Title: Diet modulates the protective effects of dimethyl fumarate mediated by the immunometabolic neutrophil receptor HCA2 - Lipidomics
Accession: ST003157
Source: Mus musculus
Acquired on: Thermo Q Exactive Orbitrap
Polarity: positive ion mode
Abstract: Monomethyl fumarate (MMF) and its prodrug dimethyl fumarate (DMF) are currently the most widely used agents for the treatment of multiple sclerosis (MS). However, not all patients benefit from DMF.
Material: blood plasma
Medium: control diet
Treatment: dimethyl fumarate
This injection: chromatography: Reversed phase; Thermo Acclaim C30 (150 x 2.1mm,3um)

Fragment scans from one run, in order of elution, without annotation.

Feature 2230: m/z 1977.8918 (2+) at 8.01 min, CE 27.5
strong (>30%): 621.487 622.487 745.482 746.484 804.555 805.560
medium (5-30%): 310.084 330.337 360.693 361.565 599.504 756.243 1883.165

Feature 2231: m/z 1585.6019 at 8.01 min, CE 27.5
strong (>30%): 146.982 621.487 745.479 804.554
medium (5-30%): 184.074 465.242 599.505 619.470 620.481 622.494
weak (<5%): 198.090 441.238 547.956 645.488 646.491 703.224 707.386 743.466 744.471 746.494 802.540 824.678

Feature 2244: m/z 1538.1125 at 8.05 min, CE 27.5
strong (>30%): 184.074
weak (<5%): 125.000 198.090 756.550 782.560

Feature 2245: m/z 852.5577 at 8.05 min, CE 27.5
strong (>30%): 91.949 91.955 184.074 669.487
medium (5-30%): 67.039 72.969 89.060 146.982 280.798 324.785 353.869 454.897 598.899 726.035 753.337

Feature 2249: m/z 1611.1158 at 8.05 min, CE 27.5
strong (>30%): 146.982 599.506 621.488 622.495 645.491 646.493 745.485 804.561
medium (5-30%): 184.073 187.900 198.090 219.562 291.483 332.390 349.605 417.229 497.441 544.639 702.815 828.569 985.650 1106.964

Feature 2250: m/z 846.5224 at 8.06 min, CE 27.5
strong (>30%): 86.097 91.949 146.982 184.075 595.472 719.464
medium (5-30%): 91.956 113.957 142.963 432.485 573.486 609.870 778.545

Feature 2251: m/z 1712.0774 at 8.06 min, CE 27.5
strong (>30%): 146.982 621.488
medium (5-30%): 128.055 200.555 407.116 603.078 622.493 683.396 700.105 745.474 746.493 804.555 805.563 823.252 1015.640 1351.115

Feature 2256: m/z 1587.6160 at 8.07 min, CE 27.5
strong (>30%): 146.982 621.487 622.491 745.480 746.485
medium (5-30%): 184.074 198.089 465.241 599.503 600.510 804.553 805.554
weak (<5%): 147.985 169.009 200.660 212.138 299.719 317.398 502.329 503.916 505.161 623.495

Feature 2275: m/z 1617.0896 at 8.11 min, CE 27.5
strong (>30%): 184.074
medium (5-30%): 146.982 556.284 1149.569
weak (<5%): 117.122 203.662 232.931 359.593 359.638 445.491 456.139 530.329 771.202 902.175

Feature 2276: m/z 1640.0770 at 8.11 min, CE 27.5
strong (>30%): 146.982 184.073 621.487 622.493 745.484 804.555
medium (5-30%): 113.096 165.242 172.203 293.090 331.030 586.977 746.490 765.769 1311.199

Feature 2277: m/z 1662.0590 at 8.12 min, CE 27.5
strong (>30%): 146.982 621.483 622.493 745.486 804.559
medium (5-30%): 117.581 133.750 146.991 162.765 163.486 169.434 231.924 247.469 338.462 538.424 599.506 715.008 805.550

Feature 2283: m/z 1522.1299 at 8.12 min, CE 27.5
strong (>30%): 146.982 184.075 294.021 364.990 621.481 622.491 745.483 804.552 1263.365
medium (5-30%): 184.677 269.433 329.683 479.504 489.208 616.740 1211.314
